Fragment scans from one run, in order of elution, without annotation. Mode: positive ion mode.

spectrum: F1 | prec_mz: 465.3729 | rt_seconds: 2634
       Product m/z relative abundance
-------------------------------------
          465.3704               1000
          463.2933                641
          187.0398                606
          427.3623                385
          268.1632                299
          445.3697                281
          463.3406                277
          350.2392                251
          151.0687                242
          263.1242                238
          450.3149                238
          137.0953                229
          155.0143                225
          199.1062                221
          204.1261                221
          417.2585                216
          407.3947                208
          453.2252                208
$$$$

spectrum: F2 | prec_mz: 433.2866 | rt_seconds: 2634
       Product m/z relative abundance
-------------------------------------
          417.2729               1000
          415.2427                761
          230.1448                620
          226.9588                609
          202.9347                598
          153.0548                587
          363.3051                576
          389.2166                576
          431.1909                576
          189.1200                565
          231.1656                554
          334.1879                543
          418.2664                522
          203.1143                511
          269.1251                511
          400.2026                511
          166.0857                489
          194.9948                489
$$$$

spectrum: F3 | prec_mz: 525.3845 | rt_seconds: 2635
       Product m/z relative abundance
-------------------------------------
          522.5936               1000
          510.3516                723
          523.3728                678
          523.6134                678
          359.3553                625
          262.1060                536
          351.2782                500
          314.1736                473
          523.2488                473
          218.1589                437
          370.2319                420
          174.0880                411
          254.2973                411
          226.1234                402
          282.2778                402
          512.3936                402
          147.1138                393
          463.3047                393
$$$$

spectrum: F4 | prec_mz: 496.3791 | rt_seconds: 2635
       Product m/z relative abundance
-------------------------------------
          216.1362               1000
          201.1159                882
          494.3612                323
          173.0924                319
          226.9513                311
          482.3498                291
          362.9262                224
          107.0836                220
          359.1631                220
          453.3459                217
          188.1041                213
          294.9344                213
          155.0118                209
          256.1620                209
          150.1317                205
          494.8143                205
          187.0964                201
          382.2341                201
$$$$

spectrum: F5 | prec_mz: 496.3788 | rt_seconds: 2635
       Product m/z relative abundance
-------------------------------------
          216.1384               1000
          201.1124                530
          494.3706                257
          217.1435                243
          496.3817                228
          172.0712                225
          188.1060                225
          453.3187                201
          478.3351                195
          430.8115                192
          479.3417                172
          197.8710                169
          297.0454                169
          325.2844                163
          494.8059                163
          186.0862                160
          192.1125                157
          294.2863                148
$$$$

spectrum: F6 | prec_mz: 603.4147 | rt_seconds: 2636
       Product m/z relative abundance
-------------------------------------
          601.3223               1000
          601.4246                944
          292.2636                859
          305.8765                831
          600.3837                817
          576.3871                788
          601.3745                788
          159.1011                746
          186.1214                732
          321.1306                718
          469.3639                704
          285.2794                690
          277.1435                676
          137.0564                662
          601.0785                662
          591.4695                648
          198.0473                634
          171.1361                619
$$$$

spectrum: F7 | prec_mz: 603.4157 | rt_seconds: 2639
       Product m/z relative abundance
-------------------------------------
          603.4123               1000
          601.4853                738
          601.4163                475
          601.0638                454
          186.1296                447
          601.5199                411
          283.2779                397
          600.4360                397
          600.5748                390
          457.3836                383
          247.8357                369
          125.0965                362
          379.2121                354
          254.1296                347
          264.2288                347
          499.3278                340
          105.1114                333
          464.9373                333
$$$$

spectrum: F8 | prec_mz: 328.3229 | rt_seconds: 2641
       Product m/z relative abundance
-------------------------------------
          247.2402               1000
          311.3061                800
          311.3598                652
          238.9017                516
          310.8547                516
          248.2515                484
          312.3074                484
          123.9578                463
          193.1965                463
          177.1575                453
          160.0979                442
          126.0007                432
          292.9906                432
          308.3008                432
          326.2587                432
          228.8972                410
          155.1452                400
          249.8864                400
$$$$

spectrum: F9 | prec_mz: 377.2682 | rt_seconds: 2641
       Product m/z relative abundance
-------------------------------------
          377.2631               1000
          181.0987                229
          299.0872                229
          123.0408                225
          316.0544                225
          339.2809                225
          223.1339                202
          139.9201                183
          209.1908                183
          287.0613                183
          338.3366                183
          272.1570                179
          173.1104                174
          141.0797                170
          309.1882                161
          362.3007                161
          375.3102                156
          341.2946                151
$$$$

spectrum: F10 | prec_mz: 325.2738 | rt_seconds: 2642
       Product m/z relative abundance
-------------------------------------
          325.2701               1000
          312.3008                460
          288.1572                425
          265.0949                398
          311.2931                398
          323.2246                389
          250.1442                372
          296.3151                372
          323.1138                372
          266.1546                354
          310.3361                274
          323.2581                274
          267.2717                248
          147.0508                 53
$$$$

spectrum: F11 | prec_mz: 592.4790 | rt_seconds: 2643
       Product m/z relative abundance
-------------------------------------
          590.4734               1000
          576.4399                463
          577.4442                335
          589.4383                270
          589.4051                258
          202.1198                217
          590.5864                208
          203.1313                193
          578.4335                187
          348.2597                181
          448.2647                181
          590.4140                181
          590.3451                178
          565.5393                169
          576.1812                169
          416.4099                163
          588.8904                157
          188.1112                154
$$$$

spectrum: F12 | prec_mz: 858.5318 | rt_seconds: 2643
       Product m/z relative abundance
-------------------------------------
          207.9960               1000
          858.5322                983
          673.5327                461
          856.6145                456
          855.4307                330
          483.3415                297
          272.1082                280
          856.6708                275
          184.0814                269
          791.5963                269
          855.5272                269
          854.7620                264
          359.1894                258
          603.3419                258
          443.2689                247
          470.3719                247
          512.3542                247
          753.6177                242
$$$$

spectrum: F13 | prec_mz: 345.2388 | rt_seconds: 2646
       Product m/z relative abundance
-------------------------------------
          345.2368               1000
          277.1731                186
          287.1192                178
          249.1426                170
           91.0539                166
          299.2632                150
          319.2623                150
          277.1300                146
          239.1266                142
          242.0164                138
          306.2867                138
          312.7620                 97
          310.2527                 93
          206.1710                 69
          312.0591                 69
          312.7971                 69
          312.9730                 36
          134.8838                 24
$$$$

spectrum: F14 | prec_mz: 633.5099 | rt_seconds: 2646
       Product m/z relative abundance
-------------------------------------
          631.4709               1000
          633.5139                921
          630.4628                606
          496.4468                583
          495.4412                575
          179.1191                496
          285.2455                480
          578.2261                457
          328.2099                449
          386.2410                417
          327.2128                401
          330.2917                401
          521.1278                401
          234.0831                386
          367.2613                386
          369.3448                378
          493.4373                378
          357.1913                370
$$$$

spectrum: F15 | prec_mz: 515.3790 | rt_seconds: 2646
       Product m/z relative abundance
-------------------------------------
          429.3329               1000
          430.3386                396
          513.4213                385
          165.0573                363
          487.3587                357
          207.0986                324
          498.3059                308
          218.1517                302
          498.4604                302
          344.1519                286
          445.3102                286
          425.3436                275
          167.0673                269
          275.1706                269
          223.1403                264
          235.1552                258
          220.1091                253
          219.1585                247
$$$$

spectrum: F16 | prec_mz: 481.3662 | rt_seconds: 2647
       Product m/z relative abundance
-------------------------------------
          481.3646               1000
          461.2057                483
          479.3493                462
          479.3629                418
          479.4058                349
          345.2380                219
          479.2757                209
          461.2376                205
          441.2955                202
          293.2736                185
          131.0683                175
          138.0847                175
          479.2170                175
          260.1555                168
          239.9666                164
          211.0560                161
          309.3041                154
          346.2834                154
$$$$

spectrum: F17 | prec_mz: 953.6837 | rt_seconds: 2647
       Product m/z relative abundance
-------------------------------------
          953.6695               1000
          485.3632                218
          618.2661                199
          421.2850                180
          485.4026                169
          559.4378                169
          950.6398                169
          907.5119                165
          452.3491                162
          656.5556                158
          767.5683                158
          770.8938                158
          433.2420                154
          479.2626                154
          656.1939                154
          949.7310                154
          889.5098                150
          653.4666                147
$$$$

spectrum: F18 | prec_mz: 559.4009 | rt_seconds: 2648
       Product m/z relative abundance
-------------------------------------
          473.3412               1000
          137.0600                867
          217.1448                845
          557.4430                822
          279.1597                767
          218.1144                756
          556.3631                722
          210.1098                678
          109.0996                633
          219.1780                622
          515.3054                622
          313.6735                611
          481.5425                611
          108.0860                600
          292.0425                600
          388.4131                600
          419.3572                600
          437.9102                600
$$$$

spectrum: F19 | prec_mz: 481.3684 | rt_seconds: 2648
       Product m/z relative abundance
-------------------------------------
          481.3644               1000
          346.2422                337
          461.1996                333
          479.3445                326
          479.2172                315
          345.2274                308
          310.3264                234
          345.2559                227
          425.3643                209
          310.2493                201
          412.7422                198
          138.0148                190
          289.7804                190
          399.3466                190
          444.2620                190
          385.8387                183
          340.7080                179
          452.3720                179
$$$$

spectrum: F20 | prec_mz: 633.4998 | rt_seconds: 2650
       Product m/z relative abundance
-------------------------------------
          631.4876               1000
          633.4937                658
          631.3889                334
          631.5565                313
          630.4200                270
          322.1792                266
          631.3405                234
          298.0471                227
          319.2318                216
          436.4098                198
          495.4463                198
          600.7863                198
          188.0635                194
          105.0483                191
          366.4049                183
          439.2181                183
          589.4454                183
          211.1402                180
$$$$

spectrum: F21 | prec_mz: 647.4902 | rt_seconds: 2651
       Product m/z relative abundance
-------------------------------------
          645.4978               1000
          647.4945                705
          645.5841                359
          509.4522                336
          645.4036                323
          426.2962                318
          349.2400                286
          367.2237                282
          643.4960                273
          210.0696                255
          265.2661                236
          601.4201                236
          644.5842                236
          111.1338                232
          252.2756                232
          509.4876                227
          247.8265                223
          336.2344                223
$$$$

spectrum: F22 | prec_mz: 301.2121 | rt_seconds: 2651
       Product m/z relative abundance
-------------------------------------
          172.0999               1000
          299.1672                952
          160.0506                905
          254.8465                905
          291.0344                857
          212.2279                833
          232.1676                786
$$$$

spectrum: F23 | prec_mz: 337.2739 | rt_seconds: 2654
       Product m/z relative abundance
-------------------------------------
          337.2706               1000
          335.2567                497
          335.2135                339
          335.1868                257
          248.0489                246
          292.7128                240
          213.2431                205
          321.3091                158
          318.2902                140
          247.2353                 53
$$$$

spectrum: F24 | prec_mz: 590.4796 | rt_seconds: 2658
       Product m/z relative abundance
-------------------------------------
          590.4713               1000
          576.4467                511
          587.4522                383
          588.4072                253
          587.4855                243
          588.4725                224
          463.3050                200
          412.3656                183
          577.4501                178
          349.2614                173
          521.3006                152
          165.0871                147
          587.4021                145
          202.1223                140
          582.6720                140
          477.3150                133
          233.1684                130
          550.4113                130
$$$$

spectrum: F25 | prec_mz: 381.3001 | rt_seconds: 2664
       Product m/z relative abundance
-------------------------------------
          381.3031               1000
          379.2783                538
          379.3557                469
          189.0191                372
          270.7819                365
          366.2375                310
          371.0057                310
          313.1494                303
          364.1021                303
          379.1493                283
          341.2224                276
          193.0480                255
          338.3415                255
          189.0382                248
          308.3089                248
          379.3905                248
          367.3304                241
          379.1891                241
$$$$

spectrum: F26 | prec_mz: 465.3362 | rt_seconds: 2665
       Product m/z relative abundance
-------------------------------------
          465.3313               1000
          463.2921                658
          268.1639                466
          165.0854                375
          463.3221                365
          417.2484                306
          357.2666                297
          294.1975                292
          189.0873                279
          203.0425                279
          463.3599                269
          366.2144                247
          460.6595                242
          295.1498                237
          134.0584                233
          395.2833                224
          219.1280                215
          462.3468                215
$$$$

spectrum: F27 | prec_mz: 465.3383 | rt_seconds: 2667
       Product m/z relative abundance
-------------------------------------
          418.2480               1000
          463.3601                906
          406.1890                600
          229.0392                590
          266.1877                579
          203.0283                569
          104.9952                548
          207.9680                548
          288.1411                537
          418.2799                537
          449.2086                537
          462.3185                537
          246.1200                516
          362.7900                516
          373.2301                505
          422.3432                505
          425.3356                505
          382.2732                495
$$$$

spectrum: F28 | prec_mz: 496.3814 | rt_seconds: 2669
       Product m/z relative abundance
-------------------------------------
          300.2309               1000
          496.3800                930
          284.2010                437
          494.3358                363
          301.2345                313
          218.1534                236
          481.3808                236
          243.1585                222
          300.2719                190
          456.1295                187
          481.3508                187
          493.3309                187
          364.2684                183
          487.0558                180
          273.1359                176
          254.1959                172
          226.9494                169
          202.1197                166
$$$$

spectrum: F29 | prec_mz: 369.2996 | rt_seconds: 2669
       Product m/z relative abundance
-------------------------------------
          301.2170               1000
          367.1203                592
          220.2182                524
          213.1730                505
          350.3442                456
          353.2450                437
          249.2493                427
          137.1355                417
          134.1020                379
          178.9594                369
          302.2163                369
          112.9648                359
          161.1289                359
          365.9744                350
          147.1186                340
          367.3316                330
          217.9227                311
          234.2473                301
$$$$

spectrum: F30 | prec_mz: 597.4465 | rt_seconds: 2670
       Product m/z relative abundance
-------------------------------------
          597.4421               1000
          595.4506                395
          595.4402                344
          594.4668                278
          594.4244                275
          595.3665                227
          218.0841                206
          267.2040                206
          531.3681                206
          404.2354                192
          579.4268                179
          594.5292                175
          160.0680                168
          294.2178                168
          254.1483                165
          469.3591                165
          560.5570                165
          389.1421                161
$$$$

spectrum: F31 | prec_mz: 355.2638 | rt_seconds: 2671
       Product m/z relative abundance
-------------------------------------
          355.2593               1000
          331.2981                422
          288.1612                401
          353.2726                354
          186.0887                340
          247.1692                333
          304.9206                299
          316.2600                286
          192.1013                252
          238.1436                252
          311.1569                245
          302.2633                238
          352.2964                238
          340.3666                224
          295.2897                211
          336.2740                150
           47.9386                143
          175.8765                129
$$$$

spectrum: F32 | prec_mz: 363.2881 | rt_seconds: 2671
       Product m/z relative abundance
-------------------------------------
          363.2875               1000
          189.1199                176
          361.3160                171
          345.3222                157
          299.2803                138
          303.3532                135
          361.2535                130
          352.3225                122
          335.1227                114
          228.0291                106
          345.2151                103
          331.2645                 95
          182.0932                 89
          344.9417                 89
           99.8758                 70
          320.0195                 60
          297.0383                 54
          323.2789                 51
$$$$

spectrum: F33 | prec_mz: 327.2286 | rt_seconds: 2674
       Product m/z relative abundance
-------------------------------------
          325.2057               1000
          325.3204                633
          139.0470                532
          282.1212                519
          199.0925                405
          280.9702                392
          238.8932                278
          325.1806                139
          295.7140                 76
$$$$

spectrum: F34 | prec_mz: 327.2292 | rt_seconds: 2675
       Product m/z relative abundance
-------------------------------------
          327.2256               1000
          304.2935                317
          325.0235                276
          228.9015                255
          325.1137                255
          158.9661                248
          325.1956                234
          281.9048                221
          281.0041                207
          269.9716                200
          278.2775                159
          310.1662                152
$$$$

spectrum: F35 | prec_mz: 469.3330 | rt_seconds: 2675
       Product m/z relative abundance
-------------------------------------
          469.3302               1000
          466.8221                850
          187.0382                812
          467.3410                549
          466.3152                474
          467.3117                460
          466.3551                305
          268.1614                272
          454.3450                272
          239.1735                263
          188.0993                253
          268.1939                249
          164.1904                239
          270.1971                225
          464.2227                225
          194.1052                221
          467.8069                221
          308.2187                216
$$$$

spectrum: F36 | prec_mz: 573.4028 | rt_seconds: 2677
       Product m/z relative abundance
-------------------------------------
          573.3948               1000
          570.4752                497
          571.4169                413
          515.3061                360
          233.1480                296
          570.4261                296
          104.1213                281
          178.1339                281
          393.2615                281
          237.2219                270
          571.5063                265
          197.0779                259
          209.1116                259
          309.0923                259
          231.0366                254
          496.4544                254
          355.2150                249
          363.3446                249
$$$$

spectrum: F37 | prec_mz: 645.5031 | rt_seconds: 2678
       Product m/z relative abundance
-------------------------------------
          645.4972               1000
          643.5182                764
          641.5173                356
          642.4832                326
          643.4363                323
          367.2415                211
          387.2545                195
          293.1790                178
          353.2270                173
          149.1615                167
          642.5853                167
          316.1935                162
          232.1405                156
          188.1072                153
          253.8161                153
          500.3596                151
          339.1907                148
          279.2299                142
$$$$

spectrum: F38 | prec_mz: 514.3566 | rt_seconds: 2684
       Product m/z relative abundance
-------------------------------------
          386.2280               1000
          498.3197                425
          447.3053                255
          511.3759                188
          218.1191                172
          244.1346                164
           76.0525                159
          454.3242                151
          242.1176                145
          377.2463                137
          477.3633                137
          193.1945                134
          234.1838                132
          228.1466                129
          429.3124                129
          271.9611                126
          317.1523                126
          387.2340                126
$$$$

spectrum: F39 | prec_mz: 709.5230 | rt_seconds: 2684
       Product m/z relative abundance
-------------------------------------
          709.5200               1000
          707.4705                662
          707.5121                623
          706.4783                541
          184.0692                526
          707.5599                469
          706.9529                425
          377.2429                367
          707.3826                367
          705.4933                343
          360.2611                271
          691.9321                271
          381.3178                266
          177.1475                261
          184.1185                256
          263.1505                256
          139.9818                251
          317.2125                251
$$$$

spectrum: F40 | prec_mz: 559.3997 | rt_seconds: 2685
       Product m/z relative abundance
-------------------------------------
          559.3945               1000
          557.4391                333
          539.3975                296
          513.3549                247
          556.4150                243
          276.0965                206
          196.2132                202
          229.1027                195
          270.2489                195
          326.1783                195
          521.3602                195
          445.4037                191
          421.2614                187
          204.1265                183
          393.3038                180
          549.2928                180
           97.1015                176
          226.2105                176
$$$$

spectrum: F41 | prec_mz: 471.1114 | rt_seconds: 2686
       Product m/z relative abundance
-------------------------------------
          469.3291               1000
          187.0338                451
          468.3410                451
          172.1153                387
          268.0469                387
          285.2896                387
          324.1775                345
          358.2411                338
          188.1235                331
          177.1925                324
          319.0923                317
          469.4289                317
          288.0267                310
          188.0417                303
          282.2650                303
          367.2619                303
          468.2191                296
          187.0522                289
$$$$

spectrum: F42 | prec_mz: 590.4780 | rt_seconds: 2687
       Product m/z relative abundance
-------------------------------------
          590.4703               1000
          319.2273                191
          587.2314                187
          588.5161                185
          587.5330                171
          588.4387                167
          587.4811                151
          576.0773                149
          193.0646                137
          459.3380                131
          202.1342                124
          149.1371                119
          151.1130                117
          133.1048                115
          146.9862                115
          216.1381                115
          547.4117                115
          173.0901                113
$$$$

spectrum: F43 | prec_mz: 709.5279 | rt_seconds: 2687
       Product m/z relative abundance
-------------------------------------
          707.4796               1000
          706.5352                806
          707.5287                806
          706.4846                604
          705.4797                544
          705.5225                490
          666.3760                483
          255.1292                403
          339.2979                396
          235.1433                376
          271.2632                376
          638.4698                369
          375.2462                356
          244.1062                336
          328.2356                336
          595.3111                329
          667.3876                329
          266.1588                315
$$$$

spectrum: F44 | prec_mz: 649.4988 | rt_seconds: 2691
       Product m/z relative abundance
-------------------------------------
          647.4862               1000
          649.4966                896
          337.2356                380
          264.2690                376
          510.4526                294
          645.4972                283
          646.4858                280
          646.4922                276
          349.2448                269
          350.2395                262
          646.5367                258
          370.3968                247
          631.5535                222
          629.6211                211
          349.0126                208
          316.8511                204
          234.1562                197
          645.4586                197
$$$$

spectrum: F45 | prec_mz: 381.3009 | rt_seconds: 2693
       Product m/z relative abundance
-------------------------------------
          379.2759               1000
          378.2711                473
          155.0150                411
          119.0856                377
          292.1545                370
          345.2705                301
          378.3488                294
          271.1808                288
          142.9353                281
          165.1160                281
          167.9437                274
          323.8262                274
          323.7689                253
          350.1574                253
          362.2826                253
          171.1125                240
          308.1862                240
          313.1665                233
$$$$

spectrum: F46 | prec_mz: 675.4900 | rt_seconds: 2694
       Product m/z relative abundance
-------------------------------------
          675.4911               1000
          673.4981                576
          673.5474                576
          672.5134                557
          673.6174                305
          662.4905                301
          391.2833                296
          663.4690                296
          116.1380                291
          432.2574                276
          590.5754                271
          311.8276                266
          111.1191                256
          490.3488                251
          643.9366                251
          263.8443                241
          393.2918                241
          568.9358                241
$$$$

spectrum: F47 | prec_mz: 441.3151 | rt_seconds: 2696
       Product m/z relative abundance
-------------------------------------
          441.3214               1000
          178.0815                316
          439.3144                229
          161.1671                199
          439.3443                199
           94.0747                186
          159.1163                183
          139.0705                176
          145.1191                173
          439.4154                169
          217.2338                166
          401.2741                163
          173.1111                150
          227.1686                150
          178.0114                140
          147.1164                133
          393.7930                133
          409.1512                133
$$$$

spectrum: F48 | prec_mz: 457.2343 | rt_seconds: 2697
       Product m/z relative abundance
-------------------------------------
          457.2328               1000
          455.3407                486
          455.2166                350
          455.2598                265
          437.2125                227
          325.9133                211
          454.3346                208
          337.2809                199
          133.0546                167
          413.2729                167
          439.2233                164
          165.0994                161
          336.3154                161
          454.3794                158
          455.1253                158
          414.3732                148
          259.2497                145
          438.3237                145
$$$$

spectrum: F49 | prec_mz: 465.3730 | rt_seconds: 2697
       Product m/z relative abundance
-------------------------------------
          465.3736               1000
          463.3527                761
          462.3269                352
          166.0926                327
          248.1131                327
          424.3452                327
          202.1191                321
          213.1274                314
          328.1895                314
          327.2330                296
           90.0703                289
          334.8947                289
          163.1119                277
          217.0291                271
          215.1339                258
          273.1402                258
          191.1799                251
          213.1071                251
$$$$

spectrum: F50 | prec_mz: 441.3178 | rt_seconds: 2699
       Product m/z relative abundance
-------------------------------------
          441.3229               1000
          178.0887                401
          292.2980                282
          226.0582                251
          187.1486                247
           93.0707                220
          375.3042                211
          163.1549                203
          191.1769                203
          396.3346                194
          371.1976                189
          165.0934                185
           95.0958                181
          177.2033                176
          285.1018                176
          424.3938                176
          307.2940                172
          202.1202                163
$$$$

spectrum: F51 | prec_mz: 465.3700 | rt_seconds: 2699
       Product m/z relative abundance
-------------------------------------
          465.3674               1000
          463.3580                475
          200.1028                284
          203.1930                237
          174.0831                198
          288.1687                198
          248.0741                183
          281.2472                183
          427.3573                183
          439.2311                176
          403.2804                169
          110.0653                162
          199.0955                162
          226.1270                162
          409.8114                155
          166.0913                151
          195.0592                151
          438.4730                151
$$$$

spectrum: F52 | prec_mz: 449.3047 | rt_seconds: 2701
       Product m/z relative abundance
-------------------------------------
          447.3077               1000
          176.0666                945
          403.2318                879
          185.0623                648
          446.2664                593
          334.2390                582
          431.2697                571
          447.2083                538
          125.0698                516
          387.2149                506
          283.2444                494
          447.3941                494
          139.1384                483
          218.1636                483
          226.9256                483
          160.0606                472
          269.2362                472
          342.0197                472
$$$$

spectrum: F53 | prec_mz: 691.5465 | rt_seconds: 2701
       Product m/z relative abundance
-------------------------------------
          689.4993               1000
          691.5480                846
          688.4840                344
          688.4214                318
          623.5437                284
          687.5364                251
          253.1605                187
          265.1474                187
          301.2066                177
          297.2373                171
          227.0994                167
          244.1650                167
          655.4360                167
          365.1915                164
          186.1458                161
          475.3188                157
          486.3719                157
          497.2504                154
$$$$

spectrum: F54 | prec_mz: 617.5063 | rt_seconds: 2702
       Product m/z relative abundance
-------------------------------------
          617.5053               1000
          615.4891                343
          614.4479                279
          167.0303                259
          615.3748                226
          496.5191                215
          614.5201                205
          577.3755                202
          615.4323                202
          455.0603                182
          209.1138                178
          464.3842                178
          569.1679                172
          438.3556                165
          585.3775                165
          613.4624                165
          293.1753                162
          613.4114                162
$$$$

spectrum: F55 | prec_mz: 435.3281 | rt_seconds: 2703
       Product m/z relative abundance
-------------------------------------
          433.2324               1000
          433.3181                686
          433.2859                558
          432.3365                442
          428.8652                410
          140.1439                385
          147.1065                378
          241.1416                365
          433.4440                346
          327.2198                314
          394.8148                314
          124.8696                308
          403.1914                301
           64.0923                295
          158.1368                295
          231.1463                295
          407.0415                295
          199.1090                289
$$$$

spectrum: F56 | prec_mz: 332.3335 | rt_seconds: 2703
       Product m/z relative abundance
-------------------------------------
          332.3308               1000
          317.1836                256
          214.9068                246
          330.3003                209
          240.2659                205
          265.0435                181
          134.0974                177
          240.1546                153
          284.3293                144
          232.1309                130
          135.1124                 88
          327.3961                 79
          181.1713                 47
$$$$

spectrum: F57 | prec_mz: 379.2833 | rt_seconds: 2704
       Product m/z relative abundance
-------------------------------------
          379.2808               1000
          377.3046                522
          377.2486                426
          295.1664                310
          377.1913                310
          377.3434                310
          223.1370                284
          376.3282                277
          242.1522                264
          308.1963                252
          291.2848                245
          292.1712                245
          319.3010                245
          322.2140                219
          334.3220                213
          376.1701                213
          275.7907                206
          264.2637                187
$$$$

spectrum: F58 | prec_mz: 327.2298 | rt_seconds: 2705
       Product m/z relative abundance
-------------------------------------
          327.2259               1000
          316.7702                206
          166.0964                168
          231.7711                160
          325.1368                160
          312.1441                156
          238.1288                153
          325.1658                145
          200.1490                130
          325.2706                115
          216.7653                103
          266.7368                 88
          291.0687                 88
          189.0931                 73
          324.1992                 53
          122.0991                 50
          146.1438                 42
          273.8074                 38
$$$$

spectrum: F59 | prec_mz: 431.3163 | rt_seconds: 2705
       Product m/z relative abundance
-------------------------------------
          431.3156               1000
          216.1363                364
          428.3677                178
          428.7552                166
          361.2207                143
          428.0966                143
          203.1237                138
          149.0935                133
          165.0934                131
          277.2863                131
          391.2287                131
          429.3771                128
          125.0589                126
          181.0969                123
          276.1649                123
          195.0020                116
          110.0695                111
          414.3078                111
$$$$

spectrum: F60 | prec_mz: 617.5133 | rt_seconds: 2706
       Product m/z relative abundance
-------------------------------------
          617.5116               1000
          615.5040                857
          615.4113                777
          615.4619                763
          577.3813                585
          614.4552                344
          335.2182                290
          205.0937                272
          394.2314                254
          181.0969                245
          336.2128                245
          549.2496                245
          597.4578                245
          164.9274                241
          216.1451                237
          137.0636                228
          188.0800                228
          224.1340                228
$$$$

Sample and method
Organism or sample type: Mus musculus
MS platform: maXis
Material: feces
Data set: Autism MIA mouse model 20140808
Tags: proteomics
Accession: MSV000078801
